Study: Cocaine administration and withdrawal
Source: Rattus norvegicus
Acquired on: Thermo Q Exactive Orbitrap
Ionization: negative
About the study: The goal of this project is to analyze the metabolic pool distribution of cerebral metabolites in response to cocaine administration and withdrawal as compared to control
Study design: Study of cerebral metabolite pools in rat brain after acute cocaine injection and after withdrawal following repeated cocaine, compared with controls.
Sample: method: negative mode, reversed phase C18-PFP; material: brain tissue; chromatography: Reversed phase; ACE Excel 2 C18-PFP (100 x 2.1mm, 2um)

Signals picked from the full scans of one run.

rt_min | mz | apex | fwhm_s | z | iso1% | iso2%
5.96 | 705.6 | 5.4e3 | 3 | - | - | -
5.96 | 834.3 | 3.9e4 | 11 | - | - | -
5.96 | 878.8 | 2.6e4 | 10 | - | - | -
5.96 | 396.4 | 2.3e4 | 3 | - | - | -
5.96 | 952.6 | 1.4e4 | 3 | - | - | -
5.96 | 966.6 | 1.4e4 | 3 | - | - | -
5.96 | 862.6 | 1.4e4 | 7 | - | - | -
5.96 | 541.8 | 1.4e4 | 2 | - | - | -
5.96 | 863.6 | 1.4e4 | 6 | - | - | -
5.96 | 838.7 | 1.3e4 | 5 | - | - | -
5.96 | 668.7 | 9.5e3 | 5 | - | - | -
5.96 | 629.2 | 9.2e3 | 4 | - | - | -
5.96 | 958.0 | 8.9e3 | 6 | - | - | -
5.96 | 959.6 | 8.3e3 | 4 | - | - | -
5.96 | 919.2 | 7.8e3 | 11 | - | - | -
5.97 | 854.6 | 2.1e4 | 4 | - | - | -
5.97 | 129.0 | 1.6e4 | 40 | - | - | -
5.97 | 804.4 | 1.2e4 | 5 | - | - | -
5.97 | 883.9 | 1.2e4 | 4 | - | - | -
5.97 | 779.0 | 8.7e3 | 3 | - | - | -
5.97 | 845.9 | 7.5e3 | 3 | - | - | -
5.97 | 893.8 | 7.2e3 | 4 | - | - | -
5.98 | 763.4 | 3.8e4 | 5 | - | - | -
5.98 | 829.1 | 2.7e4 | 4 | - | - | -
5.98 | 976.2 | 2.3e4 | 2 | - | - | -
5.98 | 899.0 | 1.8e4 | 4 | - | - | -
5.98 | 405.4 | 1.7e4 | 3 | - | - | -
5.98 | 735.6 | 1.5e4 | 6 | - | - | -
5.98 | 837.5 | 1.4e4 | 5 | - | - | -
5.98 | 537.8 | 1.1e4 | 5 | - | - | -
5.98 | 945.1 | 1.0e4 | 13 | - | - | -
5.98 | 610.2 | 9.4e3 | 5 | - | - | -
5.98 | 756.6 | 8.7e3 | 2 | - | - | -
5.98 | 986.9 | 8.7e3 | 4 | 1 | 77 | -
5.98 | 437.4 | 7.2e3 | 15 | - | - | -
5.98 | 962.0 | 5.8e3 | 9 | - | - | -
5.98 | 151.1 | 5.6e3 | 2 | - | - | -
5.98 | 847.6 | 2.8e4 | 12 | - | - | -
5.98 | 899.5 | 2.6e4 | 12 | - | - | -
5.98 | 904.0 | 2.5e4 | 3 | - | - | -
